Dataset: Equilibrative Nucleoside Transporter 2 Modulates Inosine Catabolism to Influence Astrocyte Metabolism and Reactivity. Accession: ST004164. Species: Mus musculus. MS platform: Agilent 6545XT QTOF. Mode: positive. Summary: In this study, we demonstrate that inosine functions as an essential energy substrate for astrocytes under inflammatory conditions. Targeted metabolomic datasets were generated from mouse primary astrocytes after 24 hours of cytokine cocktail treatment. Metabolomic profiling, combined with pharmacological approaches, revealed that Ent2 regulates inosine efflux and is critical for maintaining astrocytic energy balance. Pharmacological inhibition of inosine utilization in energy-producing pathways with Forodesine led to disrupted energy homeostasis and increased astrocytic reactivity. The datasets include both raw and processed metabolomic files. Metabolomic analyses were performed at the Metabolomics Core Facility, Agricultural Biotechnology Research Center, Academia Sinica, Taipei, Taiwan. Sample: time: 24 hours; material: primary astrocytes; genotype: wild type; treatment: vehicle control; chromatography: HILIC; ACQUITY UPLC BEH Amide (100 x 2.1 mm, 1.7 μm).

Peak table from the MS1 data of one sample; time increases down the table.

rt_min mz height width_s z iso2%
12.26 111.044 4.1e2 24 - -
12.29 211.134 3.9e2 8 - -
12.30 157.169 3.9e2 12 - -
12.30 84.045 4.0e2 34 - -
12.30 141.091 3.8e2 10 - -
12.30 155.107 3.2e2 6 - -
12.32 152.070 2.9e2 7 - -
12.35 112.095 3.0e2 12 - -
12.36 180.102 3.3e2 7 - -
12.37 109.064 5.8e2 10 - -
12.38 82.065 3.1e2 10 - -
12.39 137.097 4.6e2 11 - -
12.39 244.931 3.0e2 4 - -
12.40 108.044 6.1e2 84 - -
12.41 80.050 2.7e2 3 - -
12.44 99.044 5.8e2 150 - -
12.45 181.124 3.9e2 10 - -
12.46 250.891 3.8e2 8 - -
12.47 153.091 5.2e2 220 - -
12.47 85.065 3.9e2 38 - -
12.47 128.070 3.9e2 19 - -
12.47 320.873 3.8e2 72 - -
12.47 135.081 2.8e2 3 - -
12.48 109.064 5.4e2 4 - -
12.48 153.138 4.2e2 23 - -
12.48 213.992 3.5e2 18 - -
12.50 152.070 4.3e2 8 - -
12.50 137.097 4.2e2 5 - -
12.50 100.076 3.9e2 7 - -
12.51 124.076 6.2e2 7 - -
12.51 149.096 2.7e2 4 - -
12.52 121.101 7.4e2 74 - -
12.52 102.128 6.2e2 52 - -
12.52 94.065 3.9e2 9 - -
12.52 157.169 3.1e2 10 - -
12.53 155.107 2.9e2 4 - -
12.54 183.102 4.8e2 138 - -
12.54 438.101 2.6e2 4 - -
12.55 113.060 6.5e2 93 - -
12.55 95.086 7.8e2 102 - -
12.55 118.122 3.5e2 21 - -
12.57 193.122 4.0e2 18 - -
12.58 211.133 4.0e2 19 - -
12.58 165.091 2.5e2 3 - -
12.59 123.055 3.7e2 18 - -
12.60 138.127 4.0e2 31 - -
12.60 114.092 4.5e2 26 - -
12.60 102.091 2.5e2 4 - -
12.61 142.122 7.9e2 56 - -
12.61 109.064 4.8e2 5 - -
12.61 155.108 3.8e2 16 - -
12.62 251.982 7.9e2 92 - -
12.62 222.112 3.7e2 12 - -
12.63 123.117 4.5e2 67 - -
12.63 141.090 3.4e2 10 - -
12.64 393.286 4.5e2 111 - -
12.65 100.083 2.7e2 6 - -
12.65 110.060 3.4e2 10 - -
12.66 421.328 9.0e2 144 - -
12.66 241.002 8.2e2 92 - -
12.66 169.085 5.7e2 226 - -
12.66 88.112 3.7e2 6 - -
12.67 196.965 3.1e2 4 - -
12.67 96.081 2.8e2 5 - -
12.68 149.096 3.2e2 5 - -
12.68 239.127 3.1e2 15 - -
12.69 181.124 4.0e2 14 - -
12.69 180.102 4.0e2 10 - -
12.69 55.054 3.2e2 2 - -
12.70 119.086 5.2e2 164 - -
12.70 141.091 3.2e2 21 - -
12.70 98.975 3.5e2 10 - -
12.70 83.085 3.2e2 5 - -
12.71 195.123 5.3e2 3 - -
12.72 97.065 1.2e3 157 - -
12.72 253.227 3.0e2 8 - -
12.73 153.138 4.7e2 69 - -
12.73 82.065 3.0e2 7 - -
12.74 115.076 5.8e2 72 - -
12.74 109.064 5.7e2 8 - -
12.75 169.133 3.6e2 21 - -
12.77 156.138 1.1e3 89 - -
12.77 165.090 3.4e2 7 - -
12.77 100.083 2.8e2 4 - -
12.78 184.180 2.8e2 4 - -
12.79 155.070 5.7e2 158 - -
12.79 222.113 3.0e2 14 - -
12.79 619.180 2.6e2 4 - -
12.80 167.107 1.1e3 127 - -
12.80 265.003 4.7e2 98 - -
12.80 88.112 2.6e2 3 - -
12.81 139.051 7.4e2 122 - -
12.81 125.071 5.2e2 126 - -
12.82 123.055 3.1e2 5 - -
12.83 124.076 5.7e2 6 - -
12.84 463.317 3.5e2 7 - -
12.85 391.284 4.9e2 160 - -
12.85 83.050 3.9e2 3 - -
12.85 125.096 3.5e2 3 - -
12.85 147.169 3.2e2 3 - -
12.85 112.076 6.0e2 93 - -
12.85 114.092 3.7e2 6 - -
12.85 320.874 2.8e2 6 - -
12.86 128.070 4.9e2 35 - -
12.87 101.060 5.5e2 148 - -
12.87 149.096 3.0e2 5 - -
12.88 118.122 2.5e2 4 - -
12.88 166.086 2.4e2 5 - -
12.89 193.122 2.9e2 2 - -
12.89 266.865 2.8e2 4 - -
12.89 213.992 2.5e2 9 - -
12.90 139.075 5.8e2 115 - -
12.90 107.086 4.7e2 153 - -
12.90 110.060 3.6e2 13 - -
12.90 152.070 4.4e2 106 - -
12.90 180.102 3.3e2 10 - -
12.93 211.134 3.7e2 28 - -
12.93 82.066 3.0e2 11 - -
12.93 85.084 2.9e2 6 - -
12.93 155.108 2.8e2 4 - -
12.94 89.059 2.6e2 6 - -
12.95 170.118 3.5e2 27 - -
12.96 137.097 5.6e2 14 - -
13.00 213.992 2.8e2 5 - -
13.00 180.101 2.6e2 2 - -
13.00 109.064 6.4e2 12 - -
13.00 255.196 3.4e2 9 - -
13.00 179.106 3.1e2 12 - -
13.01 96.080 3.5e2 14 - -
13.02 55.054 3.1e2 8 - -
13.03 83.050 4.0e2 5 - -
13.03 185.118 3.7e2 19 - -
13.05 239.127 3.3e2 11 - -
13.05 88.112 3.1e2 8 - -
13.05 165.091 2.9e2 7 - -
13.05 193.122 3.0e2 8 - -
13.06 195.123 4.7e2 22 - -
13.06 463.317 3.2e2 10 - -
13.07 155.108 3.8e2 18 - -
13.08 108.080 3.6e2 11 - -
13.09 196.169 8.6e2 110 - -
13.09 181.125 5.0e2 9 - -
13.13 136.062 5.2e2 74 - -
13.13 214.180 4.7e2 53 - -
13.14 124.086 5.2e2 165 - -
13.14 234.917 3.9e2 6 - -
13.15 193.122 2.5e2 3 - -
13.15 195.138 5.5e2 116 - -
13.15 138.127 3.8e2 8 - -
13.15 110.096 3.5e2 16 - -
13.16 79.054 5.2e2 102 - -
13.18 85.065 3.8e2 29 - -
13.18 251.126 2.4e2 4 - -
13.19 185.118 2.7e2 5 - -
13.20 141.091 3.7e2 5 - -
13.20 114.092 2.6e2 4 - -
13.20 55.054 3.1e2 5 - -
13.21 109.101 6.1e2 165 - -
13.21 127.075 5.4e2 258 - -
13.21 196.966 2.6e2 4 - -
13.22 169.133 4.0e2 59 - -
13.22 181.125 3.6e2 3 - -
13.22 123.116 3.3e2 6 - -
13.22 239.127 3.0e2 5 - -
13.23 463.316 3.2e2 5 - -
13.24 82.065 3.6e2 22 - -
13.25 198.113 2.3e2 4 - -
13.25 195.122 4.7e2 8 - -
13.25 290.882 2.7e2 4 - -
13.26 123.055 3.2e2 4 - -
13.26 152.107 2.9e2 16 - -
13.26 95.060 2.8e2 4 - -
13.28 109.064 4.5e2 10 - -
13.28 96.081 3.4e2 5 - -
13.28 253.227 3.1e2 14 - -
13.29 181.125 3.5e2 5 - -
13.29 102.091 3.5e2 11 - -
13.30 234.917 4.0e2 5 - -
13.30 111.044 3.0e2 7 - -
13.30 117.110 8.5e2 70 - -
13.30 130.142 3.5e2 8 - -
13.31 180.102 3.5e2 18 - -
13.35 123.117 4.1e2 9 - -
13.35 110.096 3.1e2 7 - -
13.35 88.112 2.2e2 3 - -
13.35 159.168 2.7e2 5 - -
13.37 123.055 2.8e2 3 - -
13.37 185.118 2.7e2 5 - -
13.38 114.092 2.6e2 9 - -
13.40 181.125 3.3e2 5 - -
13.41 211.134 2.8e2 3 - -
13.41 463.317 2.8e2 6 - -
13.42 112.095 5.0e2 140 - -
13.42 306.857 3.2e2 3 - -
13.42 250.987 3.2e2 9 - -
13.43 180.101 4.3e2 9 - -
13.43 88.112 3.5e2 3 - -
13.45 111.044 4.1e2 5 - -
13.45 96.080 3.0e2 7 - -
13.45 444.404 2.8e2 3 - -
13.45 437.302 2.5e2 4 - -
13.47 95.060 2.6e2 6 - -
13.49 85.065 3.3e2 8 - -
13.49 100.082 4.0e2 11 - -
13.49 128.070 3.6e2 12 - -
13.49 170.118 3.4e2 9 - -
13.49 429.237 2.7e2 3 - -
13.50 85.084 4.3e2 22 - -
13.53 195.123 5.0e2 39 - -
13.53 111.055 2.4e2 5 - -
13.54 152.107 3.5e2 20 - -
13.54 138.127 2.8e2 4 - -
13.57 124.076 6.9e2 13 - -
13.57 485.429 2.5e2 4 - -
13.57 102.091 2.4e2 4 - -
13.60 211.134 2.7e2 7 - -
13.61 82.065 3.6e2 5 - -
13.62 159.168 3.7e2 13 - -
13.63 82.914 4.1e2 55 - -
13.64 128.070 3.0e2 8 - -
13.65 55.054 3.9e2 7 - -
13.65 96.081 3.5e2 3 - -
13.65 198.196 2.8e2 6 - -
13.68 202.105 3.4e2 3 - -
13.69 180.101 3.4e2 15 - -
13.69 176.874 2.9e2 5 - -
13.70 100.083 3.1e2 11 - -
13.71 425.362 3.8e2 12 - -
13.71 123.116 3.6e2 6 - -
13.71 181.124 3.6e2 5 - -
13.71 108.080 3.1e2 14 - -
13.73 155.070 4.1e2 17 - -
13.74 485.429 3.4e2 11 - -
13.74 95.060 3.2e2 4 - -
13.75 253.227 2.9e2 6 - -
13.75 463.315 2.9e2 4 - -
13.77 413.265 2.7e2 5 - -
13.78 107.086 3.8e2 18 - -
13.78 146.926 3.1e2 7 - -
13.79 356.855 2.6e2 4 - -
13.79 176.875 2.5e2 4 - -
13.80 159.168 3.5e2 18 - -
13.83 118.122 4.6e2 70 - -
13.84 113.115 3.4e2 8 - -
13.85 222.113 3.8e2 61 - -
13.86 449.358 3.3e2 5 - -
13.87 123.055 2.8e2 3 - -
13.88 170.119 2.8e2 6 - -
13.89 100.083 3.9e2 11 - -
13.91 115.076 3.6e2 13 - -
13.91 146.926 3.3e2 8 - -
13.91 75.092 3.2e2 9 - -
13.94 94.065 4.5e2 95 - -
13.94 153.138 4.0e2 36 - -
13.94 425.361 2.4e2 3 - -
13.97 93.070 3.5e2 15 - -
13.97 393.285 3.5e2 12 - -
13.97 82.065 3.2e2 8 - -
13.98 183.102 2.6e2 11 - -
13.99 82.914 3.9e2 41 - -
14.00 198.196 3.3e2 16 - -
14.01 152.107 3.4e2 7 - -
14.01 112.076 3.4e2 10 - -
14.03 124.076 4.9e2 7 - -
14.04 146.926 3.8e2 8 - -
14.04 153.091 3.3e2 6 - -
14.04 96.080 3.2e2 5 - -
14.04 217.104 2.9e2 2 - -
14.05 74.096 1.2e3 25 - -
14.06 169.133 3.6e2 16 - -
14.06 95.060 2.6e2 5 - -
14.08 110.096 4.0e2 27 - -
14.08 425.362 3.5e2 3 - -
14.08 174.160 3.2e2 6 - -
14.08 162.899 2.8e2 10 - -
14.09 129.102 1.0e3 28 - -
14.10 195.138 3.3e2 13 - -
14.10 170.128 2.9e2 5 - -
14.12 75.092 3.2e2 6 - -
14.15 104.071 2.7e2 6 - -
14.16 97.065 6.7e2 9 - -
14.16 109.064 3.7e2 7 - -
14.17 217.104 2.7e2 5 - -
14.18 139.075 3.4e2 17 - -
14.19 195.123 3.4e2 10 - -
14.21 99.044 2.9e2 3 - -
14.23 241.002 3.1e2 5 - -
14.24 123.092 2.9e2 3 - -
14.24 79.054 2.7e2 6 - -
14.24 162.899 3.5e2 10 - -
14.27 142.122 2.8e2 8 - -
14.28 124.076 4.4e2 8 - -
14.30 483.413 2.8e2 15 - -
14.34 94.065 3.3e2 4 - -
14.38 485.429 4.2e2 61 - -
14.40 222.113 3.8e2 8 - -
14.41 156.139 3.1e2 5 - -
14.42 94.065 3.0e2 4 - -
14.43 263.145 3.0e2 12 - -
14.45 184.920 3.0e2 8 - -
14.47 156.139 2.6e2 5 - -
14.49 78.956 3.4e2 8 - -
14.49 152.070 4.0e2 6 - -
14.50 110.071 4.8e2 2 - -
14.52 99.044 3.1e2 14 - -
14.52 77.038 3.0e2 10 - -
14.53 113.060 3.1e2 3 - -
14.54 149.023 3.4e2 8 - -
14.55 97.065 5.4e2 13 - -
14.55 217.104 3.3e2 19 - -
14.56 123.092 2.5e2 3 - -
14.59 139.075 3.3e2 12 - -
14.59 393.286 3.1e2 7 - -
14.61 118.122 3.7e2 5 - -
14.63 119.088 3.8e2 5 - -
14.63 82.914 2.8e2 8 - -
14.63 153.138 4.3e2 19 - -
14.63 81.913 3.1e2 7 - -
14.64 156.139 3.0e2 3 - -
14.66 97.065 5.6e2 8 - -
14.67 195.123 3.0e2 6 - -
14.68 91.054 3.0e2 8 - -
14.68 142.122 2.8e2 7 - -
14.69 391.284 3.1e2 3 - -
14.71 142.035 3.4e2 5 - -
14.73 112.076 3.5e2 9 - -
14.73 109.064 3.1e2 3 - -
14.73 94.065 2.8e2 9 - -
14.73 241.002 4.2e2 39 - -
14.73 393.285 2.6e2 3 - -
14.75 162.899 3.6e2 13 - -
14.75 195.138 3.0e2 6 - -
14.76 139.051 3.9e2 2 - -
14.76 84.964 3.3e2 4 - -
14.77 391.284 3.0e2 14 - -
14.78 263.145 3.5e2 11 - -
14.78 119.087 3.1e2 7 - -
14.78 139.075 3.4e2 14 - -
14.78 82.914 2.9e2 6 - -
14.79 124.076 5.4e2 14 - -
14.79 93.071 2.6e2 4 - -
14.79 91.054 2.4e2 4 - -
14.81 251.982 3.2e2 4 - -
14.83 112.095 4.2e2 2 - -
14.83 143.018 2.8e2 17 - -
14.83 78.956 2.8e2 3 - -
14.87 156.139 2.7e2 3 - -
14.88 81.913 3.5e2 25 - -
14.88 184.920 3.2e2 9 - -
14.88 101.008 2.8e2 2 - -
14.90 82.914 3.5e2 4 - -
14.91 195.123 3.3e2 15 - -
14.93 96.080 3.2e2 17 - -
14.95 93.070 3.4e2 13 - -
14.95 263.145 3.3e2 6 - -
14.97 217.104 4.0e2 61 - -
14.97 91.054 3.3e2 6 - -
14.97 77.038 2.7e2 9 - -
14.98 112.095 4.8e2 15 - -
14.98 78.956 4.1e2 3 - -
14.98 195.138 3.8e2 7 - -
14.98 127.074 2.7e2 4 - -
15.00 124.076 5.5e2 12 - -
15.03 162.899 4.1e2 38 - -
15.03 140.002 4.1e2 10 - -
15.03 485.429 3.0e2 8 - -
15.06 82.914 3.3e2 11 - -
15.06 119.087 2.8e2 6 - -
15.08 139.075 3.1e2 14 - -
15.09 125.025 2.8e2 8 - -
15.10 78.956 4.5e2 5 - -
15.10 91.054 3.8e2 3 - -
15.13 121.101 4.1e2 33 - -
15.15 391.284 2.8e2 12 - -
15.17 140.002 3.3e2 7 - -
15.17 119.088 2.9e2 3 - -
15.18 97.065 6.6e2 41 - -
15.19 118.122 3.8e2 53 - -
15.19 99.044 3.4e2 4 - -
15.20 485.429 2.8e2 5 - -
15.20 157.975 2.7e2 2 - -
15.23 81.913 3.3e2 11 - -
15.23 112.076 2.9e2 3 - -
15.24 78.956 3.1e2 4 - -
15.24 101.008 2.9e2 6 - -
15.25 184.180 5.1e2 114 - -
15.25 121.101 3.7e2 22 - -
15.26 184.920 3.0e2 15 - -
15.27 142.122 2.9e2 2 - -
15.28 94.065 2.9e2 9 - -
15.28 119.087 2.9e2 5 - -
15.28 139.075 3.1e2 12 - -
15.29 142.035 3.5e2 11 - -
15.31 113.060 3.4e2 5 - -
15.31 123.092 3.2e2 5 - -
15.33 425.362 2.7e2 4 - -
15.33 485.429 2.8e2 2 - -
15.34 143.018 4.8e2 13 - -
15.34 112.076 3.3e2 6 - -
15.34 157.975 2.8e2 6 - -
